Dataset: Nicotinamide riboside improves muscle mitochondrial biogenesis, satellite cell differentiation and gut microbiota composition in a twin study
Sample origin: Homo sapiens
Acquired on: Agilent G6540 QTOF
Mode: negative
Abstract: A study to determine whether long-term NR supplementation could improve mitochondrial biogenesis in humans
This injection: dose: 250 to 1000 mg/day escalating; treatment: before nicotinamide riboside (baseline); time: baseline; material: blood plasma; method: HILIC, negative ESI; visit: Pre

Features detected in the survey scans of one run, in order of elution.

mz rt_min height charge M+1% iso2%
555.000 2.06 1.1e3 - - -
479.000 2.06 9.7e2 - - -
459.000 2.06 9.6e2 - - -
704.996 2.06 9.2e2 - - -
611.004 2.06 9.2e2 - - -
366.994 2.06 8.4e2 - - -
757.009 2.06 8.1e2 - - -
482.996 2.07 1.2e3 - - -
296.998 2.07 9.5e2 - - -
653.002 2.07 9.3e2 - - -
686.999 2.07 8.3e2 - - -
615.004 2.08 9.4e2 - - -
629.007 2.08 8.6e2 - - -
526.996 2.08 8.2e2 - - -
384.997 2.09 1.1e3 - - -
651.001 2.09 9.2e2 - - -
713.003 2.09 9.1e2 - - -
677.000 2.09 9.1e2 - - -
655.000 2.09 9.0e2 1 52 -
446.993 2.09 8.6e2 - - -
259.001 2.10 8.8e2 - - -
362.993 2.10 8.7e2 - - -
715.000 2.10 8.2e2 - - -
392.993 2.11 9.2e2 - - -
482.989 2.11 9.2e2 - - -
304.999 2.11 8.1e2 - - -
518.991 2.12 9.9e2 - - -
793.008 2.12 8.3e2 - - -
422.995 2.13 1.0e3 - - -
658.997 2.13 9.1e2 - - -
557.004 2.13 8.6e2 - - -
365.000 2.13 8.4e2 - - -
582.996 2.14 1.0e3 - - -
637.002 2.14 9.0e2 - - -
432.997 2.15 1.3e3 - - -
500.995 2.15 1.2e3 - - -
647.000 2.15 8.9e2 - - -
671.000 2.15 8.6e2 - - -
316.990 2.15 8.4e2 - - -
843.009 2.15 8.1e2 - - -
286.979 2.15 8.1e2 - - -
428.992 2.15 8.0e2 - - -
426.991 2.16 1.1e3 - - -
341.001 2.16 1.0e3 - - -
454.997 2.16 9.4e2 - - -
474.990 2.16 9.3e2 - - -
300.994 2.17 1.2e3 - - -
344.984 2.17 1.1e3 - - -
469.000 2.17 9.6e2 - - -
498.994 2.17 9.4e2 - - -
591.000 2.17 9.3e2 - - -
400.996 2.17 9.3e2 - - -
576.990 2.17 8.1e2 - - -
559.004 2.18 1.1e3 - - -
675.009 2.18 1.0e3 - - -
524.991 2.18 1.0e3 - - -
586.994 2.18 9.1e2 - - -
629.000 2.18 8.3e2 - - -
512.997 2.18 8.2e2 - - -
769.001 2.18 8.2e2 - - -
424.994 2.19 1.0e3 - - -
390.995 2.19 1.0e3 - - -
564.996 2.19 9.8e2 - - -
256.988 2.19 8.6e2 - - -
363.000 2.19 8.3e2 - - -
806.996 2.19 8.1e2 - - -
370.995 2.20 1.0e3 - - -
539.000 2.20 1.0e3 - - -
739.000 2.20 9.3e2 - - -
691.004 2.20 9.0e2 - - -
366.990 2.20 8.5e2 - - -
574.993 2.20 8.2e2 - - -
368.988 2.21 1.0e3 - - -
473.001 2.21 1.0e3 - - -
412.999 2.21 9.1e2 - - -
663.003 2.21 8.5e2 - - -
544.991 2.21 8.1e2 - - -
604.999 2.22 1.0e3 - - -
572.995 2.22 1.0e3 - - -
384.990 2.22 9.0e2 - - -
608.991 2.22 8.4e2 - - -
754.995 2.22 8.1e2 - - -
504.996 2.23 1.2e3 - - -
598.997 2.23 9.8e2 - - -
396.988 2.23 9.4e2 - - -
236.981 2.23 9.3e2 - - -
296.995 2.23 8.8e2 - - -
526.992 2.23 8.3e2 - - -
500.991 2.24 1.0e3 - - -
530.996 2.24 1.0e3 - - -
550.993 2.24 9.8e2 - - -
372.999 2.24 9.3e2 - - -
719.003 2.24 8.1e2 - - -
432.993 2.25 1.3e3 - - -
394.988 2.25 1.1e3 - - -
338.998 2.25 9.9e2 - - -
727.005 2.25 8.8e2 - - -
364.990 2.25 8.4e2 - - -
538.989 2.25 8.3e2 - - -
506.993 2.26 1.2e3 - - -
336.992 2.26 9.4e2 - - -
610.994 2.26 9.4e2 - - -
398.999 2.26 9.0e2 - - -
523.003 2.27 9.0e2 - - -
567.000 2.28 1.1e3 - - -
492.993 2.28 9.6e2 - - -
665.002 2.28 9.1e2 - - -
528.993 2.28 8.4e2 - - -
707.006 2.29 9.0e2 - - -
378.993 2.29 9.0e2 - - -
540.997 2.30 1.2e3 - - -
634.994 2.30 9.5e2 - - -
342.990 2.30 9.2e2 - - -
636.999 2.31 1.0e3 - - -
575.002 2.31 9.8e2 - - -
474.991 2.31 9.8e2 - - -
594.997 2.31 9.0e2 - - -
598.995 2.31 8.6e2 - - -
827.003 2.32 9.2e2 - - -
468.997 2.32 9.2e2 - - -
552.998 2.32 9.0e2 - - -
412.987 2.32 9.0e2 - - -
118.993 2.32 9.0e2 - - -
476.996 2.32 8.9e2 - - -
410.992 2.32 8.5e2 - - -
633.000 2.33 9.0e2 - - -
655.002 2.33 8.5e2 - - -
602.997 2.34 9.9e2 - - -
717.004 2.34 9.6e2 - - -
570.997 2.34 9.5e2 - - -
588.996 2.34 9.4e2 - - -
390.995 2.34 9.4e2 - - -
722.997 2.34 8.1e2 - - -
547.002 2.35 1.0e3 - - -
388.992 2.35 1.0e3 - - -
468.987 2.35 9.4e2 - - -
458.992 2.35 9.4e2 - - -
518.996 2.35 9.2e2 - - -
444.990 2.35 8.7e2 - - -
649.000 2.35 8.3e2 - - -
290.987 2.36 9.8e2 - - -
743.007 2.36 9.4e2 - - -
536.999 2.36 8.8e2 - - -
298.996 2.36 8.7e2 - - -
622.999 2.37 1.2e3 - - -
398.991 2.37 1.1e3 - - -
568.994 2.37 9.6e2 - - -
701.002 2.37 9.5e2 - - -
456.998 2.38 1.1e3 - - -
368.999 2.38 9.6e2 - - -
466.995 2.38 9.5e2 - - -
434.995 2.38 8.8e2 - - -
556.994 2.38 8.8e2 - - -
534.992 2.38 8.4e2 - - -
390.999 2.39 1.3e3 - - -
348.993 2.39 1.1e3 - - -
562.998 2.39 1.1e3 - - -
706.998 2.39 8.6e2 - - -
600.999 2.39 8.5e2 - - -
560.997 2.39 8.4e2 - - -
488.989 2.40 1.1e3 - - -
300.992 2.40 9.8e2 - - -
446.990 2.40 9.8e2 - - -
584.996 2.40 9.8e2 - - -
567.001 2.40 8.3e2 - - -
443.001 2.40 8.2e2 - - -
508.986 2.41 1.1e3 - - -
422.994 2.41 1.1e3 - - -
292.985 2.41 1.0e3 - - -
470.990 2.41 9.9e2 - - -
226.993 2.41 9.7e2 - - -
544.990 2.41 9.4e2 - - -
472.996 2.41 9.4e2 - - -
721.006 2.41 9.0e2 - - -
683.004 2.41 8.8e2 - - -
436.997 2.41 8.7e2 - - -
322.992 2.41 8.3e2 - - -
340.998 2.42 1.2e3 - - -
612.999 2.42 1.1e3 - - -
460.998 2.42 8.7e2 - - -
428.998 2.42 8.6e2 - - -
352.996 2.42 8.1e2 - - -
294.987 2.43 1.2e3 - - -
505.000 2.43 1.1e3 - - -
342.997 2.43 9.5e2 - - -
630.998 2.44 1.1e3 - - -
438.994 2.44 9.5e2 - - -
577.003 2.44 9.0e2 - - -
322.997 2.44 8.9e2 - - -
256.986 2.44 8.8e2 - - -
320.996 2.44 8.5e2 - - -
610.992 2.44 8.3e2 - - -
502.987 2.44 8.2e2 - - -
314.991 2.45 1.2e3 - - -
452.996 2.45 1.1e3 - - -
450.999 2.45 1.0e3 - - -
663.008 2.45 9.3e2 - - -
226.996 2.45 8.7e2 - - -
756.999 2.45 8.5e2 - - -
715.002 2.46 1.0e3 - - -
593.002 2.46 8.9e2 - - -
362.988 2.46 8.5e2 - - -
488.997 2.48 9.6e2 - - -
396.992 2.48 9.0e2 - - -
638.996 2.48 8.8e2 - - -
559.002 2.48 8.6e2 - - -
458.995 2.49 1.0e3 - - -
546.997 2.49 9.4e2 - - -
482.999 2.49 9.0e2 - - -
442.995 2.49 9.0e2 - - -
853.008 2.49 8.1e2 - - -
608.999 2.49 8.0e2 - - -
789.006 2.49 8.0e2 - - -
468.995 2.50 1.1e3 - - -
398.997 2.50 1.1e3 - - -
576.994 2.50 1.1e3 - - -
543.003 2.50 1.0e3 - - -
318.991 2.50 1.0e3 - - -
256.988 2.50 9.9e2 - - -
362.993 2.50 9.2e2 - - -
334.994 2.50 8.9e2 - - -
494.994 2.50 8.9e2 - - -
338.999 2.50 8.5e2 - - -
242.991 2.50 8.3e2 - - -
603.001 2.50 8.3e2 - - -
444.992 2.50 8.3e2 - - -
300.997 2.51 1.2e3 - - -
314.988 2.51 1.0e3 - - -
354.992 2.51 9.9e2 - - -
614.999 2.51 9.6e2 - - -
607.001 2.51 9.6e2 - - -
737.001 2.51 9.2e2 - - -
380.995 2.51 8.6e2 - - -
645.005 2.51 8.4e2 - - -
490.996 2.52 1.2e3 - - -
650.999 2.52 1.1e3 - - -
450.994 2.52 1.1e3 - - -
516.997 2.52 1.1e3 - - -
448.993 2.52 1.0e3 - - -
504.994 2.52 1.0e3 - - -
570.997 2.52 9.2e2 - - -
885.551 2.52 9.2e2 - - -
590.994 2.52 9.0e2 - - -
481.000 2.52 8.7e2 - - -
656.998 2.52 8.3e2 - - -
466.992 2.53 1.2e3 - - -
230.989 2.53 1.2e3 - - -
382.996 2.53 1.1e3 - - -
1033.990 2.53 1.0e3 1 55 -
528.998 2.53 1.0e3 - - -
402.997 2.53 1.0e3 - - -
705.005 2.53 9.9e2 - - -
649.007 2.53 9.1e2 - - -
716.999 2.53 8.8e2 - - -
574.998 2.53 8.8e2 - - -
672.994 2.53 8.1e2 - - -
348.996 2.53 8.0e2 - - -
288.993 2.53 8.0e2 - - -
384.994 2.54 1.1e3 - - -
534.999 2.54 1.0e3 - - -
625.000 2.54 9.4e2 - - -
568.997 2.54 9.2e2 - - -
721.005 2.54 8.5e2 - - -
366.988 2.54 8.0e2 - - -
456.991 2.55 1.0e3 - - -
306.996 2.55 9.3e2 - - -
674.997 2.55 9.0e2 - - -
695.003 2.55 8.9e2 - - -
372.997 2.55 8.7e2 - - -
218.989 2.56 1.2e3 - - -
534.993 2.56 9.1e2 - - -
588.996 2.56 8.9e2 - - -
626.995 2.56 8.5e2 - - -
488.995 2.57 1.1e3 - - -
689.000 2.57 1.0e3 - - -
801.002 2.57 9.4e2 - - -
617.001 2.57 9.2e2 - - -
248.961 2.57 8.3e2 - - -
594.998 2.58 1.1e3 - - -
296.995 2.58 1.1e3 - - -
480.993 2.58 9.6e2 - - -
732.999 2.58 8.4e2 - - -
597.001 2.58 8.1e2 - - -
472.997 2.59 1.1e3 - - -
458.991 2.59 9.5e2 - - -
358.996 2.60 1.2e3 - - -
422.997 2.60 1.1e3 - - -
514.999 2.60 1.0e3 - - -
632.998 2.60 9.3e2 - - -
379.000 2.60 8.8e2 - - -
531.001 2.60 8.1e2 - - -
833.011 2.60 8.0e2 - - -
528.992 2.60 8.0e2 - - -
400.993 2.61 1.3e3 - - -
729.002 2.61 9.7e2 - - -
512.997 2.61 8.9e2 - - -
580.998 2.61 8.9e2 - - -
613.009 2.61 8.2e2 - - -
342.030 2.62 1.1e3 - - -
542.995 2.62 9.9e2 - - -
641.000 2.62 9.2e2 - - -
482.999 2.63 1.1e3 - - -
458.997 2.63 9.2e2 - - -
642.998 2.63 8.2e2 - - -
863.012 2.63 8.2e2 - - -
262.994 2.64 1.0e3 - - -
550.999 2.64 9.5e2 - - -
394.993 2.64 9.3e2 - - -
584.998 2.64 8.7e2 - - -
751.001 2.64 8.1e2 - - -
396.994 2.65 1.2e3 - - -
406.995 2.65 1.2e3 - - -
296.999 2.65 1.1e3 - - -
470.992 2.65 9.5e2 - - -
416.997 2.65 9.1e2 - - -
703.003 2.65 8.5e2 - - -
500.995 2.66 1.3e3 - - -
630.997 2.66 9.6e2 - - -
386.991 2.66 9.4e2 - - -
713.003 2.66 8.7e2 - - -
646.997 2.66 8.2e2 - - -
711.008 2.67 8.7e2 - - -
344.991 2.67 8.7e2 - - -
388.992 2.67 8.3e2 - - -
291.002 2.67 8.3e2 - - -
675.000 2.67 8.0e2 - - -
723.004 2.67 8.0e2 - - -
455.003 2.68 1.0e3 - - -
314.993 2.69 9.9e2 - - -
572.996 2.69 9.8e2 - - -
537.000 2.69 9.8e2 - - -
398.992 2.69 8.9e2 - - -
760.998 2.69 8.3e2 - - -
404.995 2.69 8.2e2 - - -
228.992 2.70 9.8e2 - - -
546.999 2.70 9.7e2 - - -
496.996 2.70 9.6e2 - - -
600.995 2.70 9.1e2 - - -
446.998 2.70 9.1e2 - - -
524.992 2.70 8.9e2 - - -
412.997 2.70 8.6e2 - - -
612.999 2.70 8.0e2 - - -
410.995 2.71 8.5e2 - - -
751.007 2.71 8.4e2 - - -
665.008 2.71 8.1e2 - - -
782.999 2.72 9.9e2 - - -
683.000 2.72 9.3e2 - - -
322.995 2.72 9.2e2 - - -
274.997 2.72 8.3e2 - - -
564.988 2.72 8.0e2 - - -
502.994 2.73 1.2e3 - - -
638.998 2.73 9.9e2 - - -
655.000 2.73 9.8e2 - - -
304.988 2.73 8.8e2 - - -
474.988 2.73 8.6e2 - - -
575.002 2.73 8.5e2 - - -
462.998 2.74 1.0e3 - - -
693.002 2.74 9.4e2 - - -
524.996 2.75 1.2e3 - - -
280.985 2.75 1.1e3 - - -
460.999 2.75 1.0e3 - - -
430.994 2.75 1.0e3 - - -
414.996 2.75 9.9e2 - - -
719.007 2.75 9.5e2 - - -
652.995 2.75 8.5e2 - - -
563.000 2.75 8.3e2 - - -
378.993 2.75 8.0e2 - - -
434.995 2.76 1.1e3 - - -
406.993 2.76 1.0e3 - - -
661.001 2.76 9.1e2 - - -
580.995 2.76 8.6e2 - - -
310.997 2.76 8.2e2 - - -
813.001 2.76 8.1e2 - - -
482.993 2.77 1.0e3 - - -
336.993 2.77 1.0e3 - - -
552.991 2.77 8.1e2 - - -
627.002 2.77 8.0e2 - - -
396.992 2.78 1.0e3 - - -
510.999 2.78 8.8e2 - - -
250.994 2.78 8.3e2 - - -
735.000 2.78 8.3e2 - - -
240.991 2.78 8.2e2 - - -
823.004 2.78 8.0e2 - - -
226.994 2.79 1.1e3 - - -
380.994 2.79 9.2e2 - - -
981.010 2.79 8.2e2 - - -
673.004 2.79 8.2e2 - - -
259.001 2.80 1.2e3 - - -
416.995 2.80 1.1e3 - - -
456.993 2.80 9.8e2 - - -
420.998 2.80 8.8e2 - - -
290.988 2.80 8.4e2 - - -
360.993 2.80 8.3e2 - - -
639.003 2.80 8.1e2 - - -
334.990 2.80 8.0e2 - - -
584.995 2.81 1.2e3 - - -
470.992 2.81 1.0e3 - - -
629.002 2.81 1.0e3 - - -
783.006 2.81 9.2e2 - - -
608.991 2.81 8.1e2 - - -
